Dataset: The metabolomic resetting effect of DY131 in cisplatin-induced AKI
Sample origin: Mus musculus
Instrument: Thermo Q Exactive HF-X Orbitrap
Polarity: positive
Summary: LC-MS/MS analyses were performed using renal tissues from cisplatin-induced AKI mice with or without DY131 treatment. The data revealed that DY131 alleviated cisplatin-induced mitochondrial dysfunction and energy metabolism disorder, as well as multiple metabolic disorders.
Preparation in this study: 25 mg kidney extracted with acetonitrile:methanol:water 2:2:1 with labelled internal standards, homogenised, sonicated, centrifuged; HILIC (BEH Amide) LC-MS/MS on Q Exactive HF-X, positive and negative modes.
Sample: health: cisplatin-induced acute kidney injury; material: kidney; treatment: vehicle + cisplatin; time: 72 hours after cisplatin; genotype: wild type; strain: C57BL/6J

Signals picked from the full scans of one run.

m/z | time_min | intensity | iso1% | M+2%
297.0 | 5.07 | 2.6e4 | - | -
115.1 | 5.09 | 5.9e4 | - | -
341.2 | 5.09 | 5.7e4 | - | -
313.1 | 5.09 | 3.6e4 | - | -
161.1 | 5.09 | 1.5e4 | - | -
144.1 | 5.11 | 1.6e5 | - | -
83.1 | 5.11 | 1.4e5 | - | -
159.0 | 5.11 | 9.1e4 | - | -
307.1 | 5.11 | 9.1e4 | - | -
268.1 | 5.11 | 6.6e4 | - | -
269.1 | 5.11 | 4.7e4 | - | -
138.1 | 5.12 | 2.7e5 | - | -
175.0 | 5.12 | 6.6e4 | - | -
204.1 | 5.12 | 4.9e4 | - | -
298.0 | 5.12 | 4.4e4 | - | -
194.2 | 5.12 | 3.8e4 | - | -
225.2 | 5.12 | 3.2e4 | - | -
111.1 | 5.14 | 4.0e5 | - | -
122.1 | 5.14 | 2.4e5 | - | -
285.1 | 5.14 | 6.3e4 | - | -
94.1 | 5.14 | 5.3e4 | - | -
70.1 | 5.14 | 2.4e4 | - | -
83.1 | 5.15 | 1.6e5 | - | -
215.1 | 5.15 | 1.3e5 | - | -
158.1 | 5.15 | 6.1e4 | - | -
260.1 | 5.17 | 3.7e5 | 10 | -
212.1 | 5.17 | 1.7e5 | - | -
100.1 | 5.17 | 1.0e5 | - | -
232.0 | 5.17 | 4.5e4 | - | -
256.3 | 5.17 | 4.4e4 | - | -
281.0 | 5.17 | 3.0e4 | - | -
101.1 | 5.18 | 1.6e5 | - | -
217.1 | 5.18 | 8.5e4 | - | -
139.0 | 5.20 | 1.9e5 | - | -
225.0 | 5.20 | 9.0e4 | - | -
180.0 | 5.20 | 6.5e4 | - | -
227.1 | 5.20 | 6.5e4 | - | -
80.0 | 5.20 | 4.3e4 | - | -
203.1 | 5.21 | 3.9e5 | - | -
153.1 | 5.21 | 2.9e5 | - | -
320.1 | 5.21 | 1.5e5 | - | -
279.0 | 5.21 | 1.4e5 | - | -
159.0 | 5.21 | 1.4e5 | - | -
263.1 | 5.21 | 1.2e5 | - | -
205.0 | 5.21 | 1.0e5 | - | -
304.1 | 5.21 | 6.5e4 | - | -
359.1 | 5.21 | 6.3e4 | - | -
363.1 | 5.21 | 4.8e4 | - | -
237.2 | 5.21 | 3.1e4 | - | -
184.0 | 5.23 | 1.3e5 | - | -
361.1 | 5.23 | 3.9e4 | - | -
396.0 | 5.26 | 1.4e5 | - | -
80.0 | 5.28 | 6.3e4 | - | -
1018.1 | 5.29 | 3.7e5 | - | -
753.1 | 5.29 | 3.2e5 | - | -
878.1 | 5.29 | 2.8e5 | - | -
330.0 | 5.29 | 2.6e5 | - | -
94.1 | 5.29 | 2.2e5 | - | -
270.0 | 5.29 | 1.9e5 | - | -
230.0 | 5.29 | 1.7e5 | - | -
1001.1 | 5.29 | 1.6e5 | - | -
332.5 | 5.29 | 1.0e5 | - | -
1020.1 | 5.29 | 7.9e4 | - | -
200.0 | 5.29 | 7.1e4 | - | -
154.0 | 5.31 | 1.5e5 | - | -
149.0 | 5.31 | 1.2e5 | - | -
157.1 | 5.31 | 1.1e5 | - | -
287.0 | 5.31 | 8.7e4 | - | -
312.0 | 5.31 | 7.3e4 | - | -
81.0 | 5.31 | 5.8e4 | - | -
228.1 | 5.32 | 1.6e5 | - | -
106.1 | 5.34 | 2.6e5 | - | -
387.0 | 5.34 | 1.9e5 | - | -
773.1 | 5.34 | 1.3e5 | - | -
398.0 | 5.34 | 1.1e5 | - | -
395.5 | 5.34 | 1.0e5 | - | -
193.0 | 5.34 | 9.4e4 | - | -
88.1 | 5.34 | 7.0e4 | - | -
156.1 | 5.34 | 5.4e4 | - | -
282.1 | 5.34 | 5.1e4 | - | -
303.1 | 5.34 | 4.3e4 | - | -
284.1 | 5.34 | 4.0e4 | - | -
414.0 | 5.35 | 3.9e5 | - | -
395.0 | 5.35 | 3.8e5 | - | -
155.1 | 5.35 | 1.5e5 | - | -
318.1 | 5.35 | 7.1e4 | - | -
201.0 | 5.35 | 3.9e4 | - | -
124.1 | 5.37 | 1.6e5 | - | -
173.1 | 5.37 | 1.0e5 | - | -
292.0 | 5.37 | 9.5e4 | - | -
359.1 | 5.37 | 7.9e4 | - | -
125.1 | 5.37 | 7.2e4 | - | -
302.1 | 5.37 | 5.7e4 | - | -
298.1 | 5.37 | 5.6e4 | - | -
416.0 | 5.37 | 5.4e4 | - | -
199.2 | 5.37 | 4.0e4 | - | -
148.1 | 5.38 | 3.2e5 | - | -
241.1 | 5.38 | 1.0e5 | - | -
196.0 | 5.38 | 6.4e4 | - | -
72.1 | 5.40 | 3.7e5 | - | -
